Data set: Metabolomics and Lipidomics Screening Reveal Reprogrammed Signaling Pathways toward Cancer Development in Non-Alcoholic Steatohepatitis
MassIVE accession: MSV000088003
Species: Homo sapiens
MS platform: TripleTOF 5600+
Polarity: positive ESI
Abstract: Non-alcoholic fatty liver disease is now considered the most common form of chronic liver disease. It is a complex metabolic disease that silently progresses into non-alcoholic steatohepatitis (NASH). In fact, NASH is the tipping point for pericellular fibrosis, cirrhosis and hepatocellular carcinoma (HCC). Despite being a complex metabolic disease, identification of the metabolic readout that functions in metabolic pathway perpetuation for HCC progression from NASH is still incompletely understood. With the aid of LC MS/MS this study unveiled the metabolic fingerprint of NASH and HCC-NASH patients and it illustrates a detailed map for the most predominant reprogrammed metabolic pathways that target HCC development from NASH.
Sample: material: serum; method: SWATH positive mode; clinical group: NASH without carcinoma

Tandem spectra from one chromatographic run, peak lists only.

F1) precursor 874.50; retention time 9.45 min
[385.1345,32] / [441.9935,100] / [442.9988,28] / [740.2738,30] / [841.6870,39] / [851.6881,54] / [851.9402,53] / [852.1947,39] / [852.2983,35] / [852.4520,47] / [856.3315,37] / [857.3427,79] / [858.3281,33] / [858.5383,34] / [859.4036,61] / [861.3976,34] / [861.6867,31] / [861.9442,34] / [862.1969,44] / [862.4727,36] / [864.4283,57] / [865.4018,30] / [867.1010,37] / [867.7603,32] / [869.3237,90] / [869.4912,37] / [870.3300,61] / [871.3297,30] / [872.3308,37] / [872.4232,30] / [872.5291,40]

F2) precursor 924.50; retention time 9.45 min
[722.2841,64] / [740.2750,48] / [901.1093,91] / [901.4195,57] / [902.1743,70] / [902.3781,99] / [903.3207,47] / [903.4523,59] / [903.9772,51] / [904.4528,66] / [904.5559,53] / [905.0692,51] / [905.3572,65] / [905.4510,100] / [907.4246,76] / [908.3484,45] / [909.0435,88] / [909.3240,81] / [909.4965,63] / [909.9007,88] / [911.0360,55] / [911.3287,49] / [913.3717,63] / [914.4482,61] / [914.9453,53] / [915.3179,49] / [916.5587,89] / [917.4725,82] / [918.4030,59] / [918.5610,59] / [919.1312,55] / [919.3011,53] / [919.7982,65] / [920.1396,47] / [921.4754,63] / [922.4536,59]

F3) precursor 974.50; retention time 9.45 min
[953.4226,20] / [953.5723,31] / [954.4584,99] / [955.4659,73] / [959.3132,20] / [959.4259,29] / [959.9413,22] / [960.3632,22] / [961.1862,26] / [963.9348,20] / [964.3031,20] / [964.4470,100] / [964.9360,21] / [965.4410,51] / [966.4911,51] / [967.0049,22] / [967.3713,19] / [968.3427,25] / [968.5302,40] / [968.8224,40] / [969.1594,25] / [969.4897,68] / [969.8314,31] / [970.1708,28] / [971.3814,50] / [972.3863,80] / [972.8204,19]

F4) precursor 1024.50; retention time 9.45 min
[983.4756,30] / [1000.5834,27] / [1001.4216,27] / [1003.3856,28] / [1003.4504,55] / [1003.8197,33] / [1008.1337,36] / [1008.4705,93] / [1008.8046,64] / [1009.1195,61] / [1009.5013,54] / [1009.8179,36] / [1010.1390,33] / [1010.5366,35] / [1011.4531,42] / [1013.9885,55] / [1014.4865,100] / [1014.5984,32] / [1015.0010,61] / [1015.3990,39] / [1015.4688,44] / [1016.4385,44] / [1018.3874,42] / [1018.5857,36] / [1020.8106,28] / [1021.4338,29] / [1021.5180,39] / [1022.1314,35] / [1022.4190,33] / [1022.4765,39]

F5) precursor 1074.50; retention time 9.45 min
[611.2462,10] / [612.2303,5] / [740.2818,38] / [741.2836,14] / [742.2812,6] / [852.3141,5] / [853.3043,5] / [869.3173,30] / [870.3268,16] / [871.3370,6] / [908.3165,7] / [909.3103,22] / [910.3340,13] / [926.3483,60] / [927.3555,28] / [928.3688,8] / [1028.3894,9] / [1045.4221,34] / [1046.4312,24] / [1047.4202,8] / [1048.4500,5] / [1050.4730,6] / [1051.4630,7] / [1055.5436,100] / [1056.4062,30] / [1056.5374,48] / [1057.3926,21] / [1057.5706,13] / [1058.3831,5] / [1060.3804,5] / [1065.4866,5] / [1066.5596,7] / [1067.4023,9] / [1068.4050,8] / [1069.4003,7] / [1072.4075,8]

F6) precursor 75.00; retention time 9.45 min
[51.0233,4] / [53.0025,13] / [53.0370,6] / [55.0530,5] / [56.0493,5] / [57.0329,4] / [58.0270,1] / [58.0640,5] / [58.8758,3] / [59.0492,100] / [60.0421,5] / [60.0522,6] / [60.0795,1] / [61.0354,14] / [67.0416,3] / [69.0442,17] / [70.0637,6] / [72.0405,1] / [72.0760,4]

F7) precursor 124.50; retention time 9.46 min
[55.0543,6] / [56.0494,5] / [58.0296,4] / [58.0660,75] / [59.0502,23] / [59.0735,26] / [65.0389,18] / [68.9804,5] / [70.0669,24] / [72.0821,14] / [73.0652,20] / [77.0386,14] / [80.0463,4] / [84.0443,12] / [84.0820,7] / [85.0667,6] / [91.0557,14] / [93.0356,6] / [93.0609,5] / [94.0511,6] / [100.0782,5] / [103.0568,5] / [106.0635,7] / [107.0877,4] / [108.0789,6] / [109.0112,7] / [114.0687,9] / [114.0927,8] / [116.0762,8] / [117.0715,6] / [118.0594,5] / [118.0877,100] / [119.0880,6] / [120.0793,10] / [121.0277,13] / [122.0966,11]

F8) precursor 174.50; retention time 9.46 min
[65.0370,21] / [69.0701,31] / [70.0655,26] / [71.0528,19] / [73.0658,27] / [77.0383,26] / [79.0550,26] / [91.0550,33] / [93.0641,27] / [103.0399,33] / [105.0705,36] / [107.0494,33] / [107.0846,27] / [116.0630,18] / [117.0662,22] / [118.0843,23] / [120.0823,25] / [130.0621,22] / [133.0643,31] / [133.1031,18] / [135.0458,82] / [135.1094,33] / [142.0716,19] / [147.0800,25] / [149.0242,100] / [150.0270,29] / [157.0916,28] / [159.0879,31] / [162.1140,96] / [163.0383,38] / [163.0733,22] / [163.1144,19] / [167.0828,18] / [167.1132,18] / [170.0952,27] / [171.1454,19]

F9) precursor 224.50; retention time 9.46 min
[59.0490,11] / [73.0647,100] / [77.0391,7] / [83.0490,5] / [91.0556,6] / [93.0681,9] / [115.0549,5] / [121.0650,5] / [129.0693,5] / [130.0652,5] / [131.0503,5] / [131.1066,27] / [141.0046,5] / [146.0724,6] / [149.0242,26] / [155.0708,10] / [159.0697,11] / [165.0570,10] / [170.0605,5] / [173.0845,15] / [177.0565,5] / [177.1267,6] / [203.1418,5] / [205.1601,34] / [206.1644,6] / [207.0818,5] / [207.1599,30] / [208.1665,7] / [209.1548,5] / [216.1904,7] / [217.1067,19] / [218.1108,5] / [219.0560,10] / [219.1694,7] / [220.1842,16] / [222.1162,8]

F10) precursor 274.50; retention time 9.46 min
[57.0684,2] / [89.0596,1] / [104.1062,3] / [121.0283,6] / [130.0488,2] / [131.0695,2] / [145.0991,2] / [147.0800,2] / [149.0220,100] / [150.0246,13] / [161.0935,4] / [201.0448,2] / [205.0848,13] / [206.0887,3] / [207.0929,2] / [207.1601,2] / [221.1185,2] / [225.1396,2] / [227.1567,1] / [229.2127,2] / [251.1889,2] / [252.1577,2] / [253.2148,1] / [255.1595,2] / [256.2384,2] / [257.1932,3] / [258.1070,5] / [259.2092,2] / [262.1164,2] / [263.0673,2] / [264.1352,2] / [267.1472,2] / [269.2071,2] / [270.2780,3] / [271.1005,2] / [271.1847,2]

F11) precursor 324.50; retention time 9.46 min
[59.0573,27] / [98.9811,25] / [135.1122,48] / [145.0810,24] / [152.0609,28] / [153.1251,31] / [174.9917,24] / [197.9270,38] / [217.0891,26] / [227.1211,31] / [228.1033,32] / [229.1055,25] / [255.1141,80] / [257.1148,24] / [273.1257,70] / [275.1285,37] / [279.1560,25] / [281.1138,30] / [283.1826,29] / [297.1594,24] / [299.1108,26] / [300.1472,45] / [301.1367,77] / [302.1309,30] / [305.1466,26] / [307.0947,100] / [309.1120,30] / [311.1492,69] / [311.2000,26] / [313.1708,25] / [315.1345,64] / [317.1132,78] / [318.1851,23] / [321.1266,41] / [321.9065,23] / [322.1588,38]

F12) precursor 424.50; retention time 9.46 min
[108.0441,12] / [147.0665,11] / [149.0225,89] / [149.1327,12] / [150.0235,12] / [156.0116,64] / [177.1246,12] / [195.1368,19] / [202.1044,11] / [207.0280,15] / [221.0822,23] / [222.0542,25] / [223.0603,17] / [231.1613,22] / [240.0662,14] / [253.1377,13] / [255.0484,14] / [256.0184,90] / [257.0174,11] / [277.9982,10] / [281.0484,18] / [295.1041,19] / [304.0253,22] / [371.1586,19] / [385.1443,10] / [386.0255,29] / [387.0318,12] / [387.1611,10] / [402.1957,11] / [404.0330,100] / [405.0396,28] / [406.0300,15] / [407.1062,43] / [409.1809,10] / [420.2291,14] / [421.2425,12]

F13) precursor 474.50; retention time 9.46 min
[73.0452,13] / [133.0846,19] / [147.0651,36] / [149.0518,13] / [207.0320,20] / [221.0854,39] / [223.0701,12] / [281.0493,19] / [295.1028,21] / [322.2063,13] / [324.9861,11] / [341.0216,86] / [342.0186,27] / [343.0170,15] / [369.1285,30] / [407.1113,22] / [429.0876,43] / [430.0874,30] / [445.1187,100] / [446.1263,42] / [447.1175,32] / [448.1239,20] / [451.2038,16] / [453.1948,37] / [458.2896,24] / [459.1790,11] / [460.1772,19] / [461.1627,14] / [462.1487,33] / [463.1590,12] / [463.2216,25] / [464.2289,11] / [465.2199,18] / [465.3337,13] / [471.2200,12] / [472.2599,13]

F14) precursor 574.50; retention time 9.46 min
[133.0873,4] / [511.2976,4] / [527.3137,4] / [545.3203,11] / [546.3265,7] / [551.2365,6] / [553.2567,11] / [553.3198,40] / [554.2604,4] / [554.3282,10] / [556.2457,4] / [559.0930,4] / [559.3795,4] / [559.4667,8] / [561.3963,11] / [562.3448,6] / [562.3916,5] / [563.4384,10] / [564.3513,5] / [565.2908,4] / [566.2407,5] / [567.2858,20] / [567.5042,5] / [568.2973,4] / [569.2956,100] / [570.1506,4] / [570.2981,31] / [571.3035,16] / [572.3035,8]

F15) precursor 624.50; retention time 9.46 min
[120.0810,45] / [121.0843,8] / [166.0871,100] / [167.0911,10] / [177.1026,6] / [240.1355,7] / [313.1569,14] / [337.1526,7] / [370.1769,6] / [382.1720,11] / [497.1992,18] / [499.2152,7] / [537.2133,9] / [594.2183,9] / [610.1870,6] / [611.2452,22] / [612.2306,10] / [619.4907,6] / [619.7538,40] / [620.2544,40] / [620.7566,19] / [621.2557,8]

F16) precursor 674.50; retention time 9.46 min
[120.0811,37] / [177.0883,74] / [324.1549,41] / [497.2021,18] / [498.1827,17] / [611.2419,23] / [650.2188,20] / [650.7246,47] / [651.2226,16] / [651.3120,37] / [652.3239,22] / [652.7242,26] / [653.2330,17] / [654.7543,45] / [655.2620,37] / [655.7657,17] / [657.3137,20] / [657.7094,100] / [658.2088,73] / [658.7126,46] / [659.2147,17] / [660.7122,51] / [661.2132,34] / [661.7089,21] / [663.7552,20] / [664.2517,24] / [668.7009,56] / [669.2039,34] / [669.6988,21]

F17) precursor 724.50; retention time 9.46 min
[120.0792,25] / [177.0857,62] / [235.1047,9] / [324.1544,30] / [498.1807,12] / [528.2450,9] / [612.2259,8] / [654.7494,22] / [655.2543,12] / [657.2852,11] / [690.2735,11] / [698.7803,10] / [699.2777,100] / [699.7795,70] / [700.2804,37] / [700.7826,20] / [701.2757,10] / [709.7738,9] / [710.2669,32] / [710.7629,21] / [717.7592,9] / [718.2544,38] / [718.7544,25] / [719.2608,12] / [720.7586,9] / [721.2616,28] / [721.7678,16] / [722.2619,13]

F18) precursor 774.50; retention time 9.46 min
[281.0537,14] / [366.1304,20] / [369.1444,23] / [688.3796,15] / [718.2468,14] / [750.3692,34] / [751.2443,32] / [751.7372,15] / [752.3027,15] / [752.8140,20] / [753.2803,15] / [755.6097,21] / [756.2180,34] / [756.3665,16] / [757.1814,13] / [758.2224,32] / [759.2184,51] / [759.3403,18] / [759.3922,31] / [760.2172,47] / [761.2198,20] / [762.3460,16] / [762.5891,15] / [764.3566,100] / [765.3627,56] / [766.3961,17] / [767.2104,22] / [767.6891,18] / [768.3396,23] / [768.8563,20] / [769.8603,20] / [770.2057,24] / [770.3442,40] / [771.1992,13] / [771.3549,39] / [772.3203,17]

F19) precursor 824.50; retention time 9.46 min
[385.1270,9] / [404.0354,15] / [441.9896,7] / [490.2931,5] / [620.2701,6] / [674.3064,6] / [675.2428,5] / [740.2853,5] / [741.2717,6] / [801.9259,7] / [802.3189,31] / [803.3168,9] / [803.8565,6] / [805.4135,100] / [806.0958,5] / [806.4131,47] / [807.2943,7] / [807.4258,14] / [809.0336,7] / [809.3235,11] / [810.1949,6] / [812.3005,12] / [813.3051,7] / [818.3876,6] / [819.3842,6] / [821.5296,7]

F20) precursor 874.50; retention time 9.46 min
[441.9930,61] / [649.7335,26] / [841.4224,24] / [843.5159,20] / [851.4333,32] / [851.6752,23] / [851.9354,29] / [852.1840,21] / [852.2896,20] / [853.2997,18] / [853.9911,20] / [857.3335,54] / [858.3218,28] / [859.2795,23] / [861.4218,19] / [863.4191,22] / [865.3993,19] / [866.1164,28] / [866.4374,21] / [867.0898,20] / [867.4333,32] / [867.7574,26] / [868.9514,22] / [869.3168,100] / [869.9070,19] / [870.3227,66] / [871.4440,19] / [871.6810,27] / [872.1793,27] / [872.3281,30] / [872.5262,21]

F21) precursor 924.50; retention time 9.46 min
[404.0414,47] / [885.7787,39] / [901.1608,49] / [901.4245,54] / [901.7145,35] / [902.3679,60] / [904.0035,36] / [904.4731,100] / [905.3638,36] / [905.4942,62] / [906.0938,62] / [906.4105,36] / [907.0966,36] / [907.4643,40] / [908.2399,44] / [908.4842,47] / [908.8035,40] / [909.3149,34] / [909.8156,51] / [910.0283,56] / [910.9958,53] / [912.3347,40] / [916.5580,78] / [917.3190,53] / [918.1636,48] / [919.1026,42] / [919.4836,42] / [919.7919,33] / [920.3757,35] / [920.5004,50] / [920.8555,33] / [921.2854,36] / [921.4559,70] / [921.7979,49] / [922.0370,66] / [922.3620,40]

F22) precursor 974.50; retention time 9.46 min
[811.3644,18] / [951.5656,19] / [952.5390,22] / [954.1547,19] / [954.4678,87] / [955.4510,33] / [956.4228,21] / [956.5726,17] / [957.6228,25] / [959.4820,18] / [960.3003,16] / [960.9286,20] / [961.4346,19] / [963.2278,22] / [963.4737,28] / [964.4559,85] / [964.9974,25] / [965.4277,27] / [966.3519,16] / [966.4954,28] / [968.8170,28] / [969.1582,53] / [969.4902,49] / [969.8246,21] / [970.5143,18] / [971.3719,100] / [972.3799,53]

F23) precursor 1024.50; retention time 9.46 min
[982.8330,30] / [983.1797,33] / [983.5156,56] / [992.6073,26] / [1000.4369,26] / [1000.6263,61] / [1001.3860,31] / [1002.4188,57] / [1003.1376,41] / [1003.4515,28] / [1003.6685,35] / [1003.8142,45] / [1005.5087,31] / [1006.9727,26] / [1008.1121,24] / [1008.8055,38] / [1009.1371,27] / [1009.4737,57] / [1009.8215,54] / [1010.4969,42] / [1010.8026,24] / [1011.4482,24] / [1012.4979,22] / [1013.9863,48] / [1014.4843,100] / [1014.9907,27] / [1015.4990,26] / [1015.7828,36] / [1016.1175,31] / [1016.3622,27] / [1016.4684,45] / [1017.1279,25] / [1018.8554,26] / [1019.5929,23] / [1020.5221,27] / [1022.4883,26]

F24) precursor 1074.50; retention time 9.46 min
[611.2433,7] / [740.2861,18] / [741.2810,10] / [851.2980,10] / [852.3003,6] / [869.3188,20] / [870.3365,11] / [908.3433,10] / [909.3300,14] / [910.3328,9] / [926.3456,38] / [927.3475,25] / [928.3657,6] / [1028.4032,8] / [1045.4114,28] / [1045.8844,8] / [1046.4224,15] / [1047.4470,6] / [1050.4900,6] / [1054.9061,13] / [1055.4163,15] / [1055.5441,100] / [1056.3783,33] / [1056.5525,60] / [1057.3893,9] / [1057.5460,17] / [1058.3834,8] / [1058.5371,8] / [1059.7579,6] / [1066.2324,6] / [1067.4476,6] / [1068.4214,6] / [1068.8387,6] / [1071.9729,6] / [1072.4364,9] / [1072.7694,7]

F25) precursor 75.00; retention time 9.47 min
[50.0157,2] / [53.0044,6] / [53.0377,2] / [54.0334,5] / [55.0531,4] / [56.0507,4] / [58.0650,5] / [58.9953,2] / [59.0509,100] / [60.0484,11] / [60.0815,7] / [61.0371,14] / [63.9973,2] / [67.0560,7] / [68.0546,4] / [69.0447,27] / [70.0663,6] / [72.0796,2] / [73.0675,5]

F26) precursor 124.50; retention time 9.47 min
[55.0540,7] / [56.0489,5] / [58.0655,83] / [59.0507,31] / [59.0727,22] / [61.0643,9] / [65.0391,30] / [67.0552,6] / [69.0720,12] / [70.0653,32] / [71.0529,8] / [72.0800,10] / [73.0645,19] / [77.0396,16] / [79.0551,9] / [81.0689,7] / [83.0506,6] / [84.0454,6] / [84.0840,4] / [86.0967,6] / [89.0596,5] / [90.0543,6] / [91.0543,11] / [93.0557,5] / [94.0525,8] / [100.0775,4] / [107.0635,9] / [109.0151,9] / [109.0735,5] / [114.0776,14] / [115.0705,7] / [117.0888,5] / [118.0867,100] / [119.0893,9] / [121.0290,15] / [122.0934,12]

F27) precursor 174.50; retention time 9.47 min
[55.0540,23] / [70.0631,26] / [73.0637,25] / [81.0688,29] / [84.9585,24] / [91.0534,28] / [95.0849,23] / [103.0505,23] / [105.0682,29] / [107.0474,18] / [117.0690,30] / [120.0785,23] / [121.0275,24] / [121.0920,39] / [123.1119,27] / [129.0665,19] / [132.0810,20] / [133.0644,39] / [135.0417,74] / [142.0611,22] / [145.0480,18] / [149.0226,98] / [150.0281,31] / [152.0599,18] / [152.1395,18] / [153.0680,23] / [153.1247,21] / [155.0724,21] / [155.1048,21] / [157.0870,53] / [158.0948,23] / [161.0670,23] / [162.1102,100] / [163.0365,47] / [163.1152,23] / [170.0980,41]

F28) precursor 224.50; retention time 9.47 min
[59.0495,8] / [69.0706,6] / [73.0649,100] / [74.0672,4] / [77.0379,6] / [79.0546,5] / [91.0548,4] / [93.0702,9] / [111.1158,7] / [115.0535,5] / [129.0697,6] / [129.1256,6] / [130.0706,4] / [131.0506,5] / [131.1084,27] / [132.1077,5] / [145.1004,5] / [149.0239,32] / [155.0693,9] / [159.0658,13] / [165.0549,6] / [169.0846,4] / [170.0625,5] / [173.0821,13] / [177.0531,6] / [177.1269,10] / [205.1597,21] / [206.1607,5] / [207.1596,35] / [211.1626,6] / [214.0893,4] / [215.1120,7] / [217.1067,26] / [217.1734,5] / [219.1745,10] / [220.1805,14]

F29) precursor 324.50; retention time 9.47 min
[130.0889,17] / [133.0851,39] / [149.0839,18] / [157.0904,24] / [177.1110,20] / [183.0986,20] / [191.0999,17] / [199.1722,17] / [227.1224,42] / [228.1043,30] / [241.0951,20] / [255.1146,54] / [256.1224,30] / [265.1479,30] / [269.1411,31] / [273.1263,70] / [274.1193,48] / [275.1151,22] / [285.1627,25] / [287.1443,22] / [301.1395,46] / [305.1073,24] / [307.0978,100] / [309.1171,64] / [310.1418,33] / [311.1473,76] / [312.1599,23] / [313.1544,36] / [314.2650,17] / [315.1365,94] / [316.1354,18] / [317.1198,34] / [318.1674,17] / [319.1037,22] / [321.1267,53] / [322.1152,26]

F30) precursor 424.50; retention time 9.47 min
[108.0434,9] / [133.0849,12] / [149.0217,52] / [149.1310,9] / [156.0102,47] / [207.0311,8] / [213.1510,13] / [221.0838,15] / [222.0562,9] / [223.0630,14] / [256.0201,60] / [257.0227,7] / [258.0190,8] / [277.9999,9] / [295.1071,19] / [296.1038,7] / [304.0240,13] / [341.0131,10] / [385.1486,12] / [386.0314,20] / [386.1518,8] / [389.1856,8] / [401.2025,7] / [402.1774,8] / [404.0348,100] / [405.0346,13] / [405.1898,7] / [406.0411,16] / [407.1072,35] / [407.1930,7] / [408.1072,12] / [409.1796,8] / [410.1175,15] / [415.2546,8] / [417.2450,7] / [419.1558,9]
